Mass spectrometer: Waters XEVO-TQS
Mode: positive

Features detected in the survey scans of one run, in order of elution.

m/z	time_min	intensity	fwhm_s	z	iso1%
701.152	7.83	3.8e7	8	-	-
701.088	7.83	3.0e7	8	-	-
700.640	7.87	5.8e7	29	-	-
700.704	7.87	5.0e7	29	-	-
510.562	7.87	4.6e7	8	-	-
699.935	7.87	4.5e7	31	-	-
700.768	7.87	4.5e7	24	-	-
700.960	7.87	3.9e7	8	-	-
701.024	7.87	3.6e7	8	-	-
700.896	7.87	3.6e7	12	-	-
699.871	7.87	3.1e7	12	-	-
612.548	7.94	5.2e7	22	-	-
612.676	7.94	4.7e7	10	-	-
611.972	7.94	4.7e7	18	-	-
612.612	7.94	4.5e7	12	-	-
611.908	7.94	4.0e7	8	-	-
612.740	7.94	4.0e7	8	-	-
612.804	7.94	3.9e7	8	-	-
551.152	7.94	2.8e7	18	-	-
584.635	7.97	2.6e7	10	-	-
568.566	8.00	3.8e7	12	-	-
568.502	8.00	3.7e7	12	-	-
717.413	8.00	2.7e7	10	-	-
568.182	8.04	3.8e7	14	-	-
568.374	8.04	3.7e7	12	-	-
568.438	8.04	3.6e7	12	-	-
567.990	8.04	3.3e7	8	-	-
417.086	8.07	4.9e7	12	-	-
415.357	8.07	4.5e7	16	-	-
568.310	8.07	4.0e7	10	-	-
568.246	8.07	3.8e7	14	-	-
568.118	8.07	3.6e7	12	-	-
254.068	8.11	6.6e7	37	-	-
254.132	8.11	6.6e7	35	-	-
254.261	8.11	5.8e7	22	-	-
253.492	8.11	4.5e7	22	-	-
252.404	8.11	4.4e7	20	-	-
254.325	8.11	4.0e7	18	-	-
671.831	8.11	3.5e7	31	-	-
717.220	8.11	3.1e7	22	-	-
252.468	8.11	2.7e7	14	-	-
253.876	8.14	7.4e7	27	-	-
253.940	8.14	7.1e7	37	-	-
252.340	8.14	7.0e7	39	-	-
278.977	8.14	6.9e7	65	-	-
254.004	8.14	6.6e7	41	-	-
253.812	8.14	6.5e7	37	-	-
253.748	8.14	6.5e7	37	-	-
253.684	8.14	6.4e7	35	-	-
253.620	8.14	6.2e7	33	-	-
254.197	8.14	6.2e7	35	-	-
278.849	8.14	6.0e7	61	-	-
251.443	8.14	5.7e7	33	-	-
278.721	8.14	5.5e7	61	-	-
253.556	8.14	5.5e7	33	-	-
849.610	8.14	3.6e7	22	-	-
253.428	8.14	3.3e7	12	-	-
627.849	8.17	3.7e7	31	-	-
573.239	8.17	3.1e7	20	-	-
759.793	8.17	3.0e7	14	-	-
717.285	8.21	3.5e7	20	-	-
672.919	8.21	3.4e7	20	-	-
628.809	8.21	3.1e7	27	-	-
673.111	8.21	3.1e7	18	-	-
672.983	8.21	3.1e7	27	-	-
717.477	8.21	3.0e7	16	-	-
654.418	8.24	7.2e7	94	-	-
278.913	8.24	6.3e7	63	-	-
655.698	8.24	5.5e7	59	-	-
363.432	8.24	5.1e7	61	-	-
761.009	8.24	4.8e7	61	-	-
847.882	8.24	4.5e7	33	-	-
849.418	8.24	4.0e7	24	-	-
658.131	8.24	3.7e7	29	-	-
543.341	8.24	3.5e7	8	-	-
279.105	8.28	6.7e7	65	-	-
279.169	8.28	6.1e7	65	-	-
279.233	8.28	6.0e7	59	-	-
278.785	8.28	5.8e7	63	-	-
279.297	8.28	5.8e7	59	-	-
848.842	8.28	5.0e7	63	-	-
278.657	8.28	5.0e7	35	-	-
804.926	8.28	4.7e7	63	-	-
805.182	8.28	4.7e7	63	-	-
658.515	8.28	4.4e7	35	-	-
761.201	8.28	4.3e7	61	-	-
658.643	8.28	4.1e7	51	-	-
805.438	8.28	4.0e7	59	-	-
658.387	8.28	3.8e7	29	-	-
761.393	8.28	3.8e7	33	-	-
849.482	8.28	3.6e7	29	-	-
565.685	8.31	8.5e7	24	-	-
565.237	8.31	8.4e7	22	-	-
565.749	8.31	7.9e7	22	-	-
565.877	8.31	5.6e7	22	-	-
565.941	8.31	5.4e7	20	-	-
279.361	8.31	5.0e7	45	-	-
566.069	8.31	4.7e7	14	-	-
805.246	8.31	4.7e7	57	-	-
587.324	8.31	4.4e7	8	-	-
672.791	8.31	4.1e7	31	-	-
849.354	8.31	3.9e7	35	-	-
565.173	8.34	8.6e7	20	-	-
565.109	8.34	7.9e7	24	-	-
564.981	8.34	6.0e7	24	-	-
566.005	8.34	5.8e7	20	-	-
499.486	8.34	4.6e7	53	-	-
363.496	8.34	4.4e7	43	-	-
587.388	8.34	3.7e7	10	-	-
565.557	8.38	8.8e7	27	-	-
565.621	8.38	8.3e7	27	-	-
565.813	8.38	6.8e7	22	-	-
565.045	8.38	6.2e7	22	-	-
610.115	8.38	6.1e7	8	-	-
609.923	8.38	6.0e7	8	-	-
521.445	8.38	5.0e7	63	-	-
566.133	8.38	4.7e7	14	-	-
566.197	8.38	4.1e7	16	-	-
499.678	8.38	3.7e7	22	-	-
610.051	8.41	6.8e7	8	-	-
499.358	8.41	4.6e7	53	-	-
521.638	8.41	4.3e7	37	-	-
499.166	8.41	3.7e7	12	-	-
700.768	8.45	8.8e7	10	-	-
657.682	8.45	8.5e7	37	-	-
700.832	8.45	8.3e7	14	-	-
657.747	8.45	7.7e7	55	-	-
611.844	8.45	7.5e7	8	-	-
655.826	8.45	7.4e7	94	-	-
657.811	8.45	6.5e7	55	-	-
657.874	8.45	6.5e7	51	-	-
657.939	8.45	5.5e7	55	-	-
658.003	8.45	5.3e7	55	-	-
658.067	8.45	5.0e7	55	-	-
848.970	8.45	4.7e7	61	-	-
805.118	8.45	4.5e7	65	-	-
655.762	8.48	5.7e7	96	-	-
655.570	8.48	5.6e7	92	-	-
655.634	8.48	5.1e7	57	-	-
717.156	8.48	4.0e7	59	-	-
688.028	8.51	5.2e7	12	-	-
688.220	8.51	4.8e7	10	-	-
776.054	8.51	4.1e7	12	-	-
99.932	8.51	4.0e7	14	-	-
655.506	8.55	6.1e7	94	-	-
687.516	8.55	5.9e7	8	-	-
687.964	8.55	5.7e7	10	-	-
687.900	8.55	5.7e7	10	-	-
688.156	8.55	5.6e7	10	-	-
521.318	8.55	5.5e7	53	-	-
687.708	8.55	5.5e7	8	-	-
688.092	8.55	5.4e7	10	-	-
687.772	8.55	5.3e7	8	-	-
687.836	8.55	5.2e7	8	-	-
687.644	8.55	5.2e7	8	-	-
687.580	8.55	5.1e7	8	-	-
688.284	8.55	5.1e7	12	-	-
688.348	8.55	4.7e7	10	-	-
688.412	8.55	4.4e7	8	-	-
499.422	8.58	4.8e7	57	-	-
804.990	8.58	4.6e7	61	-	-
654.353	8.58	4.3e7	39	-	-
627.849	8.58	4.2e7	12	-	-
499.230	8.58	4.2e7	53	-	-
805.310	8.58	4.1e7	59	-	-
849.290	8.58	4.0e7	51	-	-
573.239	8.58	3.8e7	16	-	-
628.745	8.58	3.8e7	14	-	-
761.393	8.58	3.7e7	14	-	-
848.906	8.62	4.7e7	61	-	-
543.341	8.62	4.3e7	10	-	-
499.550	8.62	4.3e7	57	-	-
849.354	8.62	4.1e7	12	-	-
761.329	8.62	3.9e7	59	-	-
499.614	8.62	3.8e7	29	-	-
665.621	8.65	7.5e7	10	-	-
665.557	8.65	7.2e7	8	-	-
665.429	8.65	7.2e7	10	-	-
665.493	8.65	7.2e7	8	-	-
665.749	8.65	6.9e7	8	-	-
665.685	8.65	6.5e7	8	-	-
665.813	8.65	6.1e7	8	-	-
665.365	8.65	5.6e7	10	-	-
665.877	8.65	5.5e7	8	-	-
665.301	8.65	5.3e7	10	-	-
666.005	8.65	5.0e7	8	-	-
665.237	8.65	4.9e7	8	-	-
521.253	8.65	4.8e7	55	-	-
543.533	8.65	4.4e7	22	-	-
849.034	8.65	4.2e7	59	-	-
521.189	8.65	4.2e7	49	-	-
805.374	8.65	4.2e7	53	-	-
717.028	8.65	4.1e7	55	-	-
672.791	8.65	3.7e7	14	-	-
537.579	8.68	7.1e7	10	-	-
537.387	8.68	6.7e7	10	-	-
537.515	8.68	6.7e7	10	-	-
537.451	8.68	6.5e7	10	-	-
537.643	8.68	5.6e7	10	-	-
717.093	8.68	4.3e7	14	-	-
543.405	8.68	4.3e7	53	-	-
847.882	8.68	3.8e7	16	-	-
68.808	8.72	4.4e7	10	-	-
643.470	8.75	7.1e7	8	-	-
643.790	8.75	7.0e7	8	-	-
643.534	8.75	7.0e7	10	-	-
643.406	8.75	6.9e7	8	-	-
643.918	8.75	6.9e7	10	-	-
643.598	8.75	6.9e7	8	-	-
643.726	8.75	6.7e7	8	-	-
643.662	8.75	6.7e7	8	-	-
643.854	8.75	6.4e7	8	-	-
644.046	8.75	6.2e7	8	-	-
643.982	8.75	5.9e7	10	-	-
644.110	8.75	5.8e7	10	-	-
643.342	8.75	5.5e7	8	-	-
573.559	8.79	6.0e7	51	-	-
573.303	8.79	5.5e7	47	-	-
551.728	8.79	5.2e7	43	-	-
551.664	8.79	5.2e7	84	-	-
551.856	8.85	7.4e7	24	-	-
805.118	8.92	4.9e7	24	-	-
627.977	8.92	4.7e7	24	-	-
671.895	8.92	4.6e7	24	-	-
761.393	8.92	4.1e7	24	-	-
760.753	8.96	5.7e7	24	-	-
521.253	8.96	5.0e7	24	-	-
760.881	8.96	4.9e7	24	-	-
672.663	8.96	4.7e7	22	-	-
573.688	8.96	4.6e7	20	-	-
499.294	8.96	4.6e7	22	-	-
832.582	8.96	4.0e7	24	-	-
848.714	8.99	5.6e7	96	-	-
521.381	8.99	5.4e7	94	-	-
716.772	8.99	4.9e7	24	-	-
849.162	8.99	4.7e7	96	-	-
849.290	8.99	4.6e7	24	-	-
788.153	8.99	4.5e7	24	-	-
573.239	8.99	4.5e7	18	-	-
847.882	8.99	4.3e7	22	-	-
573.111	8.99	4.2e7	18	-	-
820.610	8.99	4.2e7	22	-	-
672.855	8.99	4.2e7	22	-	-
832.262	8.99	4.1e7	27	-	-
520.997	8.99	4.1e7	20	-	-
521.125	8.99	4.0e7	22	-	-
573.752	8.99	4.0e7	20	-	-
700.704	8.99	3.8e7	22	-	-
776.566	8.99	3.7e7	16	-	-
612.164	8.99	3.7e7	20	-	-
543.213	8.99	3.6e7	18	-	-
658.003	8.99	3.3e7	20	-	-
115.814	9.02	6.1e7	43	-	-
521.510	9.02	5.2e7	90	-	-
521.318	9.02	5.1e7	22	-	-
543.469	9.02	4.9e7	86	-	-
700.191	9.02	4.9e7	27	-	-
849.098	9.02	4.9e7	92	-	-
499.422	9.02	4.8e7	22	-	-
521.189	9.02	4.7e7	22	-	-
761.201	9.02	4.7e7	24	-	-
820.162	9.02	4.6e7	24	-	-
761.329	9.02	4.5e7	24	-	-
832.390	9.02	4.4e7	24	-	-
716.964	9.02	4.3e7	22	-	-
584.187	9.02	4.3e7	20	-	-
776.502	9.02	4.2e7	20	-	-
805.438	9.02	4.0e7	20	-	-
499.614	9.02	3.9e7	20	-	-
761.522	9.02	3.9e7	18	-	-
761.585	9.02	3.9e7	18	-	-
700.640	9.02	3.8e7	22	-	-
672.919	9.02	3.8e7	20	-	-
584.059	9.02	3.7e7	18	-	-
832.646	9.02	3.6e7	20	-	-
658.067	9.02	3.6e7	18	-	-
116.199	9.06	7.4e7	43	-	-
115.942	9.06	6.6e7	43	-	-
521.445	9.06	5.4e7	22	-	-
499.358	9.06	5.2e7	22	-	-
804.926	9.06	5.1e7	24	-	-
804.862	9.06	5.0e7	94	-	-
628.553	9.06	5.0e7	24	-	-
805.182	9.06	4.8e7	22	-	-
761.137	9.06	4.8e7	24	-	-
744.429	9.06	4.8e7	27	-	-
849.034	9.06	4.7e7	22	-	-
776.310	9.06	4.7e7	20	-	-
776.374	9.06	4.7e7	22	-	-
499.550	9.06	4.7e7	22	-	-
805.310	9.06	4.5e7	22	-	-
499.486	9.06	4.4e7	22	-	-
832.326	9.06	4.4e7	27	-	-
776.438	9.06	4.3e7	22	-	-
832.518	9.06	4.3e7	22	-	-
776.182	9.06	4.2e7	24	-	-
499.230	9.06	4.2e7	20	-	-
776.118	9.06	4.2e7	20	-	-
820.674	9.06	4.1e7	20	-	-
584.379	9.06	4.0e7	24	-	-
717.220	9.06	4.0e7	22	-	-
776.054	9.06	4.0e7	18	-	-
743.980	9.06	4.0e7	24	-	-
672.983	9.06	3.6e7	16	-	-
658.579	9.06	3.6e7	20	-	-
820.738	9.06	3.5e7	16	-	-
612.420	9.06	3.5e7	12	-	-
543.725	9.06	3.4e7	12	-	-
820.866	9.06	3.3e7	10	-	-
116.327	9.09	5.6e7	18	-	-
804.734	9.09	5.3e7	24	-	-
115.686	9.09	5.3e7	37	-	-
68.744	9.09	5.3e7	24	-	-
761.009	9.09	5.2e7	24	-	-
849.418	9.09	5.0e7	24	-	-
804.990	9.09	4.9e7	24	-	-
805.246	9.09	4.8e7	24	-	-
788.345	9.09	4.8e7	24	-	-
820.546	9.09	4.8e7	24	-	-
716.836	9.09	4.8e7	24	-	-
848.970	9.09	4.7e7	24	-	-
700.127	9.09	4.6e7	27	-	-
744.108	9.09	4.5e7	27	-	-
849.354	9.09	4.5e7	24	-	-
628.617	9.09	4.4e7	24	-	-
788.601	9.09	4.4e7	24	-	-
99.996	9.09	4.4e7	18	-	-
99.932	9.09	4.4e7	18	-	-
551.280	9.09	4.3e7	18	-	-
820.034	9.09	4.3e7	22	-	-
788.089	9.09	4.3e7	24	-	-
776.246	9.09	4.3e7	22	-	-
849.482	9.09	4.2e7	22	-	-
584.251	9.09	4.1e7	20	-	-
717.093	9.09	4.1e7	22	-	-
805.566	9.09	4.0e7	18	-	-
805.502	9.09	3.9e7	22	-	-
116.391	9.09	3.9e7	10	-	-
788.665	9.09	3.9e7	22	-	-
715.812	9.09	3.8e7	16	-	-
788.025	9.09	3.7e7	22	-	-
732.201	9.09	3.7e7	12	-	-
787.961	9.09	3.6e7	20	-	-
805.630	9.09	3.6e7	14	-	-
849.610	9.09	3.5e7	22	-	-
673.111	9.09	3.4e7	12	-	-
732.265	9.09	3.4e7	12	-	-
551.152	9.09	3.4e7	14	-	-
521.958	9.09	3.3e7	18	-	-
788.921	9.09	3.1e7	14	-	-
116.006	9.13	8.0e7	43	-	-
116.135	9.13	7.2e7	43	-	-
116.263	9.13	7.2e7	43	-	-
115.878	9.13	7.0e7	43	-	-
116.070	9.13	7.0e7	43	-	-
69.000	9.13	6.2e7	51	-	-
115.750	9.13	5.4e7	41	-	-
848.842	9.13	5.1e7	24	-	-
716.708	9.13	5.1e7	24	-	-
716.900	9.13	4.7e7	22	-	-
672.727	9.13	4.4e7	22	-	-
115.622	9.13	4.4e7	18	-	-
551.600	9.13	4.3e7	20	-	-
627.913	9.13	4.2e7	24	-	-
521.638	9.13	4.2e7	22	-	-
499.166	9.13	4.1e7	18	-	-
657.747	9.13	3.9e7	24	-	-
627.849	9.13	3.4e7	8	-	-
775.926	9.13	3.4e7	8	-	-
832.710	9.13	3.4e7	18	-	-
612.100	9.13	3.3e7	16	-	-
776.630	9.13	3.2e7	12	-	-
595.391	9.13	3.2e7	14	-	-
69.192	9.16	6.1e7	49	-	-
68.872	9.16	6.1e7	49	-	-
69.064	9.16	6.0e7	49	-	-
68.808	9.16	5.9e7	24	-	-
68.936	9.16	5.8e7	49	-	-
69.128	9.16	5.8e7	24	-	-
803.902	9.16	5.4e7	98	-	-
848.778	9.16	5.3e7	96	-	-
68.680	9.16	5.1e7	24	-	-
805.054	9.16	4.9e7	24	-	-
848.906	9.16	4.8e7	24	-	-
565.941	9.16	4.7e7	8	-	-
69.256	9.16	4.7e7	24	-	-
521.574	9.16	4.7e7	86	-	-
744.172	9.16	4.5e7	27	-	-
543.405	9.16	4.5e7	18	-	-
68.616	9.16	4.4e7	24	-	-
543.341	9.16	4.4e7	22	-	-
521.702	9.16	4.2e7	20	-	-
805.374	9.16	4.2e7	22	-	-
832.454	9.16	4.0e7	24	-	-
832.134	9.16	3.9e7	22	-	-
832.069	9.16	3.9e7	18	-	-
612.228	9.16	3.9e7	22	-	-
699.935	9.16	3.6e7	18	-	-
732.137	9.16	3.5e7	16	-	-
788.793	9.16	3.4e7	16	-	-
